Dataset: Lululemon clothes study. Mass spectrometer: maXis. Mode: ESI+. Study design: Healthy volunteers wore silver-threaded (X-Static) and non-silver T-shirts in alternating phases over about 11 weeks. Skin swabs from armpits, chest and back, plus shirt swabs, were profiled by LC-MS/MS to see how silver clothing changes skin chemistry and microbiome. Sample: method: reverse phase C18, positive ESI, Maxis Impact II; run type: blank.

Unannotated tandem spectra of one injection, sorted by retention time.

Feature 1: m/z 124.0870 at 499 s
112.130 3
124.086 100

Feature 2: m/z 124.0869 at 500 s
123.091 14
124.039 9
124.088 100
124.261 8

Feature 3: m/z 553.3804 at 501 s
81.019 18
83.084 16
101.095 18
173.149 15
193.139 14
251.124 19
272.201 19
274.179 15
308.265 15
371.238 17
401.759 13
406.997 15
411.166 17
536.965 13
537.012 18
539.493 16
550.629 22
553.380 100

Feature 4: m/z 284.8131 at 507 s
101.077 100
155.100 70
202.973 18
216.884 36
227.127 61
233.899 88
238.879 88
240.904 67
245.881 45
256.907 52
261.878 61
264.081 42
279.903 52

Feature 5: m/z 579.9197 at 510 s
114.138 38
115.095 35
115.112 89
153.088 30
157.121 49
173.155 100
185.139 39
231.133 32
231.193 44
249.064 49
284.812 38
307.248 43
312.225 33
327.208 39
335.167 33
370.260 35
381.803 41
426.818 49

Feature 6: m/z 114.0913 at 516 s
113.729 8
113.793 16
114.091 100
114.112 18
114.182 7
114.263 9

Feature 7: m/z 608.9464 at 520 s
115.112 53
173.154 100
175.135 31
197.125 48
231.193 57
233.175 34
244.182 46
249.206 41
272.200 36
290.242 34
299.299 39
411.367 34
512.930 41
530.607 34
600.442 31
600.944 34
601.433 34
601.955 35

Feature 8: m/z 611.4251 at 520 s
81.032 12
99.081 11
115.111 25
117.081 22
163.111 11
173.152 54
185.137 12
214.154 18
233.173 13
330.734 13
389.248 20
485.361 11
543.393 12
547.264 12
600.958 11
608.951 23
609.463 38
611.427 100

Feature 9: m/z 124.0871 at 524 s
102.339 5
124.087 100

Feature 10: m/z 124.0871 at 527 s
83.066 7
124.087 100

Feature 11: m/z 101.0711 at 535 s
100.113 28
101.071 100
101.324 9

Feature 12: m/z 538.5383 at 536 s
125.104 25
200.868 20
205.109 16
231.194 24
254.252 16
281.293 18
282.280 100
283.281 41
284.279 19
285.290 21
301.312 21
310.293 24
369.013 18
371.174 17
400.993 17
479.130 18
523.417 17
527.493 18

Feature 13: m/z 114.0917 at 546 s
113.072 21
114.091 100
114.170 10

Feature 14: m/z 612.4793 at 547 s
115.111 70
155.073 27
173.152 100
179.175 26
227.126 30
291.210 42
297.271 32
342.199 31
365.280 30
368.286 32
444.718 28
446.719 40
485.343 47
486.344 35
488.322 61
545.364 28
609.493 27
610.521 39

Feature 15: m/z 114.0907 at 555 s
113.242 6
113.570 14
114.092 100
114.274 8

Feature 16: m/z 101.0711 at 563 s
101.043 16
101.070 100

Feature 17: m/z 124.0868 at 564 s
123.061 4
123.093 10
123.979 2
124.038 9
124.061 7
124.087 100

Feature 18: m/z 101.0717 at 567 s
101.071 100

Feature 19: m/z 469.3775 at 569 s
80.947 10
82.946 20
223.099 28
239.149 17
287.190 22
298.855 24
304.107 25
329.178 19
354.997 23
402.122 14
425.716 12
449.455 12
467.531 20
469.379 100

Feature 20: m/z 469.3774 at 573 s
232.070 9
235.251 20
287.177 14
448.009 22
467.320 12
469.375 100

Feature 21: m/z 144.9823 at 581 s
103.966 21
121.965 100
122.970 20
144.985 58

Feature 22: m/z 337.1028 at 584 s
82.950 19
101.066 31
107.962 7
132.989 22
138.104 28
179.090 17
190.896 25
319.274 17
320.136 17
335.185 14
335.226 15
337.107 100

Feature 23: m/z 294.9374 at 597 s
90.977 42
129.102 20
158.928 19
158.946 19
158.967 32
189.023 18
226.953 100
226.979 20
232.169 67
279.124 21

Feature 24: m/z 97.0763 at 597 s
97.076 100

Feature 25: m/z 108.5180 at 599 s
74.937 12
76.936 22
78.000 32
79.001 45
87.003 31
88.005 44
89.965 36
90.946 31
97.007 34
97.026 30
98.014 99
100.015 100
105.972 33
106.013 24
106.932 11
107.010 44

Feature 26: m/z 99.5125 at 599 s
79.997 45
80.994 41
83.996 41
87.003 67
88.006 50
88.024 89
89.004 48
91.008 50
97.009 100
97.028 68
97.952 36
